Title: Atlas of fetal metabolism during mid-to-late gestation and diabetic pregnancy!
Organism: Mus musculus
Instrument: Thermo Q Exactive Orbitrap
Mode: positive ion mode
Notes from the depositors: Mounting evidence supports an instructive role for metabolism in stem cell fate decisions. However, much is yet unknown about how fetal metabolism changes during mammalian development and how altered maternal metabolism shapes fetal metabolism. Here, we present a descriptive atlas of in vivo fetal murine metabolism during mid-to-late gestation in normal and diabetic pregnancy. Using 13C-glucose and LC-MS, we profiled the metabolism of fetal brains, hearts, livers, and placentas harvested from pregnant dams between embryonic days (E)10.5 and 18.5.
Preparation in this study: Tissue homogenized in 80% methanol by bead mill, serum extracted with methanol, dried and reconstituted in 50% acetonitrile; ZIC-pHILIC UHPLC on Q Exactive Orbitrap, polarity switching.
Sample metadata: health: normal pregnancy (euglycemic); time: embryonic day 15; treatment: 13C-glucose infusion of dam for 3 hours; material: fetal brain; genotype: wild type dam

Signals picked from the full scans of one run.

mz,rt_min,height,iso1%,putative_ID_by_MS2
792.586,1.46,5.0e5,-,
718.537,1.46,5.0e5,46,
84.396,1.46,4.9e5,-,
78.279,1.46,4.8e5,-,
854.567,1.46,4.6e5,-,
89.842,1.46,4.3e5,-,
342.310,1.46,3.7e5,-,
90.066,1.46,3.6e5,-,
327.336,1.46,3.4e5,-,
485.288,1.46,3.4e5,-,
441.787,1.46,3.2e5,-,
858.598,1.46,2.8e5,-,
89.729,1.46,2.6e5,-,
81.282,1.46,2.3e5,-,
732.551,1.51,5.7e7,45,
760.582,1.51,4.4e7,48,PC 34:1; C42H82NO8P [M+H]+
758.567,1.51,2.1e7,46,
706.536,1.51,1.3e7,47,PC 30:0; C38H76NO8P [M+H]+
730.536,1.51,1.1e7,43,
704.520,1.51,9.2e6,44,
786.598,1.51,7.3e6,50,PC 36:2; C44H84NO8P [M+H]+
780.551,1.51,4.6e6,51,
81.394,1.51,3.3e6,-,
756.551,1.51,3.2e6,48,
502.315,1.51,2.4e6,32,
84.509,1.51,2.4e6,-,
678.505,1.51,2.1e6,43,
728.521,1.51,1.6e6,47,
836.610,1.51,1.4e6,47,
84.285,1.51,1.1e6,-,
300.198,1.51,8.4e5,33,
78.503,1.51,7.0e5,-,
702.505,1.51,6.5e5,48,
718.571,1.51,6.3e5,34,
81.170,1.51,5.8e5,-,
384.771,1.51,5.6e5,50,
746.566,1.51,5.1e5,50,
744.588,1.51,4.1e5,40,
466.174,1.51,3.6e5,-,
87.399,1.51,3.5e5,-,
482.404,1.51,3.4e5,-,
81.618,1.51,3.2e5,-,
726.504,1.51,3.2e5,-,
312.325,1.51,2.9e5,-,
304.247,1.51,2.9e5,-,
81.617,1.51,2.9e5,-,
452.393,1.51,2.9e5,-,
860.612,1.51,2.8e5,-,
78.615,1.51,2.8e5,-,
570.455,1.51,2.6e5,-,
744.552,1.51,2.6e5,-,
293.190,1.51,2.4e5,-,
532.383,1.51,2.3e5,-,
591.580,1.56,1.3e6,49,
746.603,1.56,7.6e5,39,
619.612,1.56,6.5e5,48,
347.289,1.56,6.3e5,-,
452.320,1.56,4.1e5,-,
282.147,1.56,3.9e5,-,
438.378,1.56,3.8e5,-,
325.320,1.56,3.5e5,-,
526.430,1.56,3.2e5,-,
350.325,1.56,3.1e5,-,
341.315,1.56,3.0e5,-,
408.367,1.56,2.9e5,-,
84.732,1.56,2.8e5,-,
488.357,1.56,2.6e5,-,
299.257,1.56,2.5e5,-,
391.283,1.56,2.3e5,-,
83.085,1.56,2.2e5,-,
282.278,1.61,3.4e8,20,
563.549,1.61,1.4e8,41,
280.263,1.61,8.5e7,20,
561.534,1.61,3.0e7,37,
299.305,1.61,1.8e7,20,C18H39N2O+
297.289,1.61,1.0e7,19,
284.294,1.61,9.7e6,19,
298.273,1.61,4.0e6,17,
559.518,1.61,1.9e6,39,
265.252,1.61,1.8e6,22,
310.309,1.61,1.5e6,23,
243.182,1.61,1.5e6,26,
170.117,1.61,1.0e6,-,
247.241,1.61,5.2e5,-,
611.534,1.61,4.9e5,-,
279.158,1.61,4.9e5,-,
323.305,1.61,4.7e5,-,
593.596,1.61,4.6e5,48,
153.091,1.61,4.1e5,-,
394.351,1.61,3.7e5,-,
444.331,1.61,3.4e5,-,
276.232,1.61,3.3e5,-,
198.185,1.61,3.1e5,-,
140.886,1.61,3.0e5,-,
184.169,1.61,2.9e5,-,
306.299,1.61,2.7e5,-,
301.320,1.61,2.6e5,-,
387.191,1.61,2.6e5,-,
364.341,1.61,2.4e5,-,
295.273,1.61,2.4e5,-,
256.850,1.61,2.3e5,-,
182.154,1.61,2.3e5,-,
310.237,1.61,2.2e5,-,
564.402,1.61,2.2e5,-,
537.534,1.66,1.9e7,35,C34H69N2O2+
256.263,1.66,1.8e7,18,
404.206,1.66,9.8e6,24,C22H30NO6+
278.247,1.66,3.1e6,23,
263.236,1.66,2.9e6,22,C18H31O+
296.257,1.66,2.8e6,21,
387.179,1.66,2.7e6,23,
535.518,1.66,1.8e6,41,
282.222,1.66,1.3e6,-,
282.405,1.66,1.2e6,18,
294.242,1.66,1.0e6,16,
316.320,1.66,9.9e5,-,
70.569,1.66,6.1e5,-,
245.226,1.66,6.1e5,-,
280.279,1.66,5.6e5,-,
282.341,1.66,5.4e5,-,
282.313,1.66,4.5e5,-,
314.268,1.66,4.4e5,-,
563.490,1.66,3.8e5,-,
563.908,1.66,3.6e5,-,
273.289,1.66,3.4e5,-,
563.202,1.66,3.1e5,-,
156.138,1.66,3.0e5,-,
540.552,1.66,2.9e5,-,
282.239,1.66,2.8e5,-,
280.388,1.66,2.7e5,-,
212.200,1.66,2.5e5,-,
426.357,1.66,2.5e5,-,
228.232,1.71,1.5e6,15,
509.503,1.71,1.3e6,38,
282.154,1.71,1.3e6,17,
200.200,1.71,7.6e5,-,
511.519,1.71,7.3e5,38,
481.471,1.71,5.9e5,-,
188.128,1.71,5.5e5,-,
304.260,1.71,5.5e5,-,
282.247,1.71,5.0e5,-,
316.283,1.71,4.8e5,-,
312.252,1.71,4.7e5,-,
703.573,1.71,4.3e5,49,
280.313,1.71,3.8e5,-,
191.164,1.71,3.8e5,-,
280.141,1.71,3.4e5,-,
420.200,1.71,3.2e5,-,
526.292,1.71,3.2e5,-,
270.242,1.71,3.1e5,-,
219.187,1.71,3.0e5,-,
283.333,1.71,2.9e5,-,
283.117,1.71,2.8e5,-,
228.195,1.71,2.4e5,-,
768.589,1.71,2.4e5,73,
135.080,1.71,2.3e5,-,
258.278,1.76,8.9e6,18,
496.338,1.76,5.5e6,29,LPC 16:0; C24H50NO7P [M+H]+
163.132,1.76,5.3e6,7,
288.289,1.76,3.2e6,22,
524.370,1.76,1.6e6,35,LPC 18:0; C26H54NO7P [M+H]+
180.159,1.76,1.6e6,-,
400.341,1.76,5.5e5,30,
282.304,1.76,5.2e5,-,
292.239,1.76,5.2e5,-,
282.399,1.76,4.7e5,-,
419.169,1.76,4.4e5,-,
436.195,1.76,3.1e5,-,
72.044,1.76,2.3e5,-,
107.070,1.76,2.2e5,-,
428.372,1.76,2.2e5,-,
282.230,1.81,1.0e6,-,
522.354,1.81,8.1e5,33,
186.148,1.81,6.1e5,-,
227.164,1.81,5.5e5,-,
482.323,1.81,3.9e5,-,
244.190,1.81,3.0e5,-,
155.106,1.81,2.8e5,-,
142.122,1.81,2.7e5,-,
272.258,1.81,2.5e5,-,
454.292,1.81,2.4e5,-,
209.153,1.81,2.3e5,-,
280.214,1.81,2.3e5,-,
230.247,1.86,1.9e7,15,
172.133,1.86,2.8e6,11,
344.226,1.86,5.6e5,-,
264.208,1.86,5.4e5,-,
494.323,1.86,4.5e5,-,
468.307,1.86,3.0e5,-,
282.324,1.86,2.9e5,-,
372.310,1.86,2.8e5,-,
388.253,1.86,2.6e5,-,
212.164,1.86,2.5e5,-,
135.101,1.91,3.4e6,5,
300.200,1.91,1.2e6,-,
152.128,1.91,8.7e5,-,
241.190,1.91,4.5e5,-,
165.112,1.91,3.9e5,-,
170.153,1.91,2.7e5,-,
221.169,1.91,2.7e5,-,
182.138,1.91,2.7e5,-,
190.143,1.91,2.4e5,-,
192.159,1.96,3.7e7,9,Triisopropanolamine; C9H21NO3 [M+H]+
256.175,1.96,1.1e6,-,
143.106,1.96,6.6e5,-,
174.148,1.96,6.6e5,-,
302.195,1.96,6.5e5,-,
239.148,1.96,6.1e5,-,
185.117,1.96,5.9e5,-,
167.106,1.96,4.9e5,-,
230.139,1.96,2.2e5,-,
201.159,2.00,5.5e6,10,
247.166,2.00,1.7e6,-,
195.122,2.00,9.3e5,-,
239.138,2.00,8.2e5,-,C12H19N2O3+
204.123,2.00,6.0e5,-,C9H18NO4+
184.133,2.00,5.2e5,-,
160.133,2.00,3.1e5,-,
256.130,2.00,2.5e5,-,
233.128,2.00,2.5e5,-,
202.143,2.00,2.5e5,-,
190.107,2.06,3.9e5,-,C8H16NO4+
114.091,2.06,3.2e5,-,
313.320,2.06,2.6e5,-,
385.341,2.11,4.1e5,23,
192.068,2.11,3.6e5,11,
181.026,2.16,3.5e5,-,
118.086,2.22,1.0e6,-,
198.052,2.22,6.1e5,-,
298.096,2.32,3.3e6,13,5'-methylthioadenosine; C11H15N5O3S [M+H]+
282.229,2.32,2.5e5,-,
148.042,2.42,8.6e5,-,
246.169,2.42,2.5e5,-,
123.055,2.53,6.0e6,7,
144.982,2.53,2.3e5,-,
202.180,2.58,4.4e5,12,
153.065,2.69,1.9e6,8,
146.027,2.74,1.7e6,6,C5H8NO2S+
232.154,2.96,2.6e6,16,C11H22NO4+
168.065,2.96,4.8e5,8,
283.103,3.11,2.2e5,13,
453.186,3.33,2.4e5,16,
220.117,3.38,2.2e7,10,pantothenic acid; C9H17NO5 [M+H]+
242.099,3.38,1.9e6,9,pantothenic acid; C9H17NO5 [M+Na]+
134.027,3.38,9.3e5,5,
268.103,3.43,8.4e5,13,C10H14N5O4+
220.113,3.43,3.6e5,26,
202.107,3.43,3.4e5,11,
461.209,3.43,2.7e5,22,
323.180,3.49,3.4e5,13,
258.108,3.54,3.9e5,11,
166.086,3.59,2.1e6,-,
132.065,3.65,9.1e5,8,C5H10NO3+
192.086,3.65,3.0e5,13,
114.055,3.65,2.3e5,-,
136.061,3.70,1.9e6,6,C5H6N5+
218.138,3.70,7.8e5,25,
114.066,3.86,6.2e6,4,
166.086,3.96,3.2e7,10,C9H12NO2+
120.081,3.96,3.7e6,8,C8H10N+
158.117,3.96,2.6e6,9,C8H16NO2+
377.173,3.96,5.6e5,18,
226.082,4.01,3.0e5,13,
166.073,4.07,5.5e5,10,
241.154,4.07,4.0e5,13,
298.113,4.07,3.8e5,12,
212.090,4.17,2.4e5,-,
86.097,4.23,3.3e5,-,
144.102,4.28,3.6e6,-,
133.105,4.28,1.5e6,-,
88.076,4.28,3.4e5,-,
137.045,4.34,1.9e6,6,
228.097,4.34,4.8e5,15,
132.061,4.34,3.0e5,-,
262.164,4.34,2.5e5,16,
343.188,4.40,6.0e5,14,
132.097,4.40,3.6e5,-,
132.141,4.40,2.4e5,-,
132.102,4.45,4.9e7,7,
144.102,4.45,5.0e6,7,
162.076,4.45,4.1e6,15,Glutamic acid gamma methyl ester; C6H11NO4 [M+H]+
209.091,4.45,1.7e6,12,Kynurenine; C10H12N2O3 [M+H]+
219.097,4.45,1.1e6,23,C8H15N2O5+
268.139,4.45,6.5e5,11,
217.068,4.45,2.4e5,-,
222.107,4.45,2.2e5,14,
350.191,4.45,2.2e5,28,
86.097,4.50,1.6e6,6,
241.079,4.50,3.5e5,23,
204.155,4.56,4.1e5,15,
204.089,4.56,3.5e5,-,
132.085,4.56,3.1e5,7,
204.201,4.56,2.9e5,14,
132.117,4.56,2.8e5,9,
205.120,4.56,2.6e5,-,
204.122,4.61,8.4e7,14,C9H18NO4+
121.072,4.61,3.4e6,7,
370.232,4.61,2.6e5,-,
134.106,4.61,2.2e5,-,
86.097,4.66,1.6e6,6,
204.130,4.66,3.4e5,-,
132.087,4.66,2.4e5,9,
118.100,4.72,2.6e5,-,
204.091,4.77,3.6e5,-,
204.046,4.77,2.7e5,16,
132.061,4.77,2.3e5,9,
189.086,4.82,7.2e5,11,Aceglutamide; C7H12N2O4 [M+H]+
118.052,4.82,3.4e5,-,
118.102,4.82,2.4e5,12,
118.086,4.87,6.6e7,0,
150.058,4.87,3.0e7,6,Methionine; C5H11NO2S [M+H]+
119.089,4.87,3.7e6,2,
133.031,4.87,2.1e6,6,
361.145,4.87,4.4e5,15,
104.053,4.87,3.8e5,6,
269.087,4.87,2.4e5,-,
248.148,4.93,1.4e6,15,CAR 4:0;O; C11H21NO5 [M+H]+
118.072,4.93,4.7e5,-,
118.091,4.93,4.6e5,16,
118.082,4.93,4.6e5,-,
133.105,4.98,1.5e6,-,
118.121,4.98,2.6e5,-,
188.070,5.03,3.9e6,12,
227.078,5.03,8.3e5,11,
409.185,5.03,6.8e5,24,C22H25N4O4+
148.060,5.03,4.4e5,6,
118.090,5.03,3.1e5,-,
243.052,5.03,2.9e5,13,
146.060,5.03,2.8e5,13,
205.097,5.08,1.1e7,12,C11H13N2O2+
416.183,5.08,5.5e5,19,
138.055,5.18,7.2e6,8,C7H8NO2+
157.060,5.18,3.7e5,7,
213.123,5.18,2.4e5,-,
201.052,5.24,3.9e5,-,
315.157,5.24,3.5e5,13,
194.048,5.29,3.6e5,8,
134.117,5.29,3.5e5,7,
104.071,5.34,2.1e6,4,
148.096,5.39,1.5e6,7,
244.092,5.39,1.3e6,9,
175.071,5.39,4.5e5,10,
112.051,5.39,3.7e5,5,
217.067,5.39,2.8e5,14,
72.081,5.44,1.0e6,5,
329.173,5.50,4.5e5,12,
118.082,5.50,2.5e5,-,
267.058,5.55,5.0e5,9,
173.092,5.55,4.8e5,8,
118.072,5.55,2.5e5,-,
130.086,5.61,1.8e7,5,C6H12NO2+
131.089,5.61,1.5e6,4,
341.173,5.61,8.3e5,13,
282.119,5.61,7.1e5,12,
170.092,5.66,4.2e6,8,C7H12N3O2+
117.069,5.72,2.5e5,-,
116.070,5.77,1.4e8,0,
117.067,5.77,5.1e5,-,
133.060,5.82,9.6e5,4,
138.052,5.82,9.6e5,-,
189.123,5.82,5.1e5,9,
115.050,5.82,3.1e5,-,
116.085,5.87,1.8e6,7,
234.076,5.87,1.2e6,-,
116.082,5.87,3.2e5,-,
165.054,5.87,2.8e5,-,
248.123,5.87,2.8e5,13,
116.070,5.93,2.4e8,0,
117.074,5.93,2.1e7,5,
231.133,5.93,4.5e6,16,C10H19N2O4+
120.084,5.93,4.3e5,-,
212.101,5.93,3.2e5,-,
116.074,5.98,2.1e6,16,
116.075,5.98,1.8e6,-,
70.066,5.98,1.6e6,9,
116.077,5.98,8.5e5,-,
116.080,5.98,6.1e5,-,
116.054,5.98,5.8e5,-,
136.075,5.98,5.2e5,-,
182.081,6.03,6.0e6,9,Tyrosine; C9H11NO3 [M+H]+
160.133,6.03,4.5e6,-,
327.157,6.03,2.9e6,15,
116.057,6.03,1.4e6,8,
143.081,6.03,9.9e5,7,
165.054,6.03,4.4e5,-,
116.088,6.03,4.0e5,-,
250.050,6.03,3.8e5,8,
116.052,6.03,2.9e5,-,
350.101,6.03,2.9e5,16,
116.170,6.03,2.3e5,-,
116.105,6.09,6.5e5,9,
161.092,6.09,2.9e5,-,
188.035,6.09,2.2e5,-,
116.070,6.14,1.8e8,11,
166.053,6.14,8.9e5,6,
104.071,6.14,8.7e5,-,
146.081,6.14,8.5e5,-,C6H12NO3+
162.168,6.19,2.9e5,14,
162.082,6.19,2.4e5,-,
122.081,6.24,1.5e6,5,
